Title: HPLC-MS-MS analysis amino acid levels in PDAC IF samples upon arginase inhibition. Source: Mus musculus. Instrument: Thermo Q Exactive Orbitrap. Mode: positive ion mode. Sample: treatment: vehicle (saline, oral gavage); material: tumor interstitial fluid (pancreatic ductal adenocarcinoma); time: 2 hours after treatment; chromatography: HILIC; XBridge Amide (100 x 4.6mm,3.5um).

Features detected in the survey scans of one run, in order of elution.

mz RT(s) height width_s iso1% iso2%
292.8816 548 3.7e5 9 - -
362.9039 548 2.8e5 10 - -
212.8515 548 1.8e5 10 - -
248.8959 548 1.7e5 11 - -
245.1144 548 1.5e5 23 - -
432.8504 548 1.4e5 9 - -
382.8490 548 1.4e5 9 - -
249.9277 548 1.3e5 13 - -
436.9530 548 1.0e5 6 - -
169.9735 548 8.9e4 9 - -
200.9874 548 8.4e4 13 - -
372.8284 550 7.5e5 10 - -
165.9664 550 6.2e5 14 - -
196.9609 550 5.5e5 13 - -
434.8662 550 5.0e5 9 - -
334.8732 550 4.8e5 10 - -
96.9276 550 4.6e5 11 - -
264.9273 550 4.0e5 11 - -
320.8759 550 3.6e5 10 - -
306.9376 550 3.6e5 11 - -
406.8257 550 3.2e5 9 - -
416.8550 550 3.2e5 9 - -
222.8995 550 2.5e5 13 - -
344.8931 550 2.4e5 7 - -
374.8263 550 2.3e5 9 - -
325.0422 550 2.1e5 10 - -
470.8055 550 1.9e5 6 - -
208.0132 550 1.7e5 11 - -
196.9521 550 1.6e5 20 - -
193.9978 550 1.5e5 14 - -
192.9061 550 1.3e5 7 - -
274.8520 550 1.2e5 9 - -
312.8443 550 1.2e5 7 - -
418.8524 550 1.2e5 7 - -
180.8712 550 1.1e5 9 - -
263.9430 550 1.1e5 9 - -
437.0103 550 1.1e5 13 - -
347.9040 550 9.4e4 10 - -
198.9592 550 8.9e4 9 - -
83.2221 550 8.7e4 7 - -
310.8466 551 6.7e5 10 - -
156.0418 551 5.7e5 6 - -
210.8724 551 4.5e5 11 - -
212.8699 551 2.5e5 10 - -
77.9263 551 2.3e5 9 - -
408.8233 551 2.3e5 11 - -
116.8907 551 2.1e5 16 - -
138.9325 551 2.0e5 11 - -
339.0336 551 2.0e5 19 - -
212.0427 551 1.9e5 13 - -
400.9539 551 1.9e5 9 - -
191.9819 551 1.7e5 11 - -
182.8879 551 1.5e5 16 - -
98.0001 551 1.3e5 21 - -
266.9250 551 1.1e5 13 - -
197.9959 551 1.1e5 10 - -
80.9867 551 8.7e4 13 - -
356.8544 553 8.4e5 6 - -
292.8750 553 7.3e5 9 - -
320.9153 553 5.9e5 9 - -
294.8728 553 4.2e5 9 - -
84.9111 553 4.1e5 26 - -
318.8986 553 3.9e5 7 - -
400.8807 553 3.4e5 6 - -
212.8421 553 3.4e5 7 - -
418.8923 553 3.1e5 9 - -
276.9082 553 3.0e5 4 - -
174.8863 553 3.0e5 7 - -
390.8520 553 2.8e5 6 - -
346.9297 553 2.6e5 7 - -
463.0812 553 2.5e5 9 - -
124.9226 553 2.5e5 14 - -
358.8526 553 2.1e5 6 - -
376.9310 553 2.0e5 7 - -
270.9143 553 2.0e5 7 - -
454.8314 553 1.7e5 6 - -
488.8288 553 1.6e5 7 - -
268.8986 553 1.5e5 7 - -
204.0863 553 1.2e5 9 - -
206.9255 553 1.0e5 7 - -
167.9647 553 9.7e4 10 - -
234.7824 553 9.2e4 10 - -
340.8808 554 8.3e5 7 - -
162.8991 554 4.9e5 9 - -
222.9392 554 3.4e5 11 - -
438.8574 554 2.8e5 6 - -
232.9585 554 2.8e5 9 - -
225.0254 554 2.7e5 10 - -
216.0143 554 2.3e5 11 - -
304.9020 554 2.2e5 7 - -
342.8785 554 1.9e5 7 - -
230.9429 554 1.8e5 9 - -
178.0586 554 1.8e5 23 - -
482.8837 554 1.7e5 7 - -
194.8985 554 1.6e5 7 - -
472.8541 554 1.6e5 6 - -
169.9944 554 1.5e5 9 - -
204.9272 556 8.0e5 10 - -
96.9216 556 8.0e5 11 - -
196.8681 556 4.1e5 7 - -
106.9504 556 4.0e5 8 - -
384.9067 556 3.5e5 9 - -
466.9101 556 3.1e5 6 - -
248.9535 556 3.1e5 11 - -
302.9256 556 2.9e5 7 - -
422.8837 556 2.8e5 7 - -
304.9415 556 2.8e5 7 - -
374.8777 556 2.7e5 6 - -
402.9180 556 2.7e5 7 - -
122.9453 556 2.7e5 9 - -
98.9186 556 2.5e5 14 - -
290.9638 556 2.3e5 7 - -
158.9123 556 2.3e5 8 - -
135.9771 556 2.2e5 10 - -
456.8813 556 2.1e5 7 - -
360.9570 556 1.8e5 10 - -
260.9338 556 1.7e5 7 - -
278.8710 556 1.5e5 6 - -
79.9872 556 1.5e5 14 - -
365.1045 556 1.1e5 7 - -
384.9798 556 1.0e5 7 - -
152.9746 556 9.2e4 11 - -
323.0019 556 8.6e4 6 - -
276.9012 557 7.3e5 8 - -
368.9332 557 4.9e5 9 - -
406.9096 557 4.6e5 7 - -
180.8941 557 4.4e5 7 - -
358.9042 557 4.0e5 6 - -
330.9562 557 3.9e5 8 - -
450.9361 557 3.6e5 9 - -
278.8988 557 3.5e5 8 - -
149.9926 557 2.8e5 16 - -
187.0697 557 2.8e5 14 - -
440.9068 557 2.5e5 7 - -
488.9134 557 2.1e5 4 - -
278.9551 557 2.1e5 11 - -
288.9282 557 2.1e5 7 - -
326.9047 557 2.0e5 6 - -
86.9085 557 1.8e5 21 - -
146.9254 557 1.7e5 13 - -
412.9592 557 1.7e5 7 - -
216.9845 557 1.5e5 13 - -
360.9018 557 1.3e5 6 - -
75.2352 557 1.2e5 7 - -
178.0237 557 1.0e5 10 - -
314.9823 558 5.5e5 14 - -
342.9301 558 5.0e5 16 - -
232.9796 558 4.0e5 10 - -
262.9249 558 3.7e5 13 - -
265.1115 558 2.7e5 16 - -
472.9391 558 2.6e5 17 - -
178.9247 558 2.6e5 11 - -
262.8973 558 2.4e5 9 - -
142.9383 558 2.4e5 9 - -
286.9517 558 2.2e5 11 - -
396.9849 558 2.2e5 13 - -
200.0405 558 2.0e5 35 - -
71.2418 558 1.9e5 16 - -
344.8997 558 1.6e5 7 - -
163.9906 558 1.6e5 11 - -
105.0385 558 1.3e5 7 - -
192.0394 558 1.3e5 10 - -
243.9954 558 1.3e5 9 - -
447.1072 558 1.2e5 10 - -
288.9748 558 7.4e4 9 - -
434.9615 560 5.2e5 16 - -
188.9533 560 4.9e5 13 - -
164.9204 560 3.3e5 7 - -
246.9233 560 2.6e5 7 - -
344.9277 560 2.0e5 24 - -
64.0097 560 1.7e5 31 - -
120.9721 560 1.4e5 9 - -
299.9830 560 1.1e5 7 - -
178.9926 560 6.9e4 11 - -
284.9587 561 4.9e5 16 - -
104.9794 561 2.6e5 21 - -
328.9260 561 1.2e5 6 - -
214.9690 561 1.2e5 9 - -
284.7948 561 1.1e5 10 - -
352.9591 563 8.7e5 16 - -
202.9586 563 5.1e5 14 - -
287.9732 563 4.4e5 14 - -
104.9866 563 3.9e5 17 - -
104.9855 563 3.6e5 10 - -
268.9483 563 2.1e5 6 - -
272.9543 563 1.7e5 13 - -
426.9305 563 1.5e5 13 - -
274.9897 563 1.3e5 16 - -
67.2484 564 4.5e5 7 - -
424.9331 564 4.0e5 20 - -
209.0514 564 2.5e5 16 - -
285.0551 564 1.5e5 14 - -
147.9979 564 1.0e5 16 - -
469.3274 564 9.5e4 9 - -
104.0082 564 7.2e4 6 - -
463.0140 565 3.4e5 43 - -
78.9556 565 2.5e5 16 - -
187.0139 565 2.3e5 25 - -
216.0217 565 2.1e5 28 - -
337.9885 565 1.9e5 40 - -
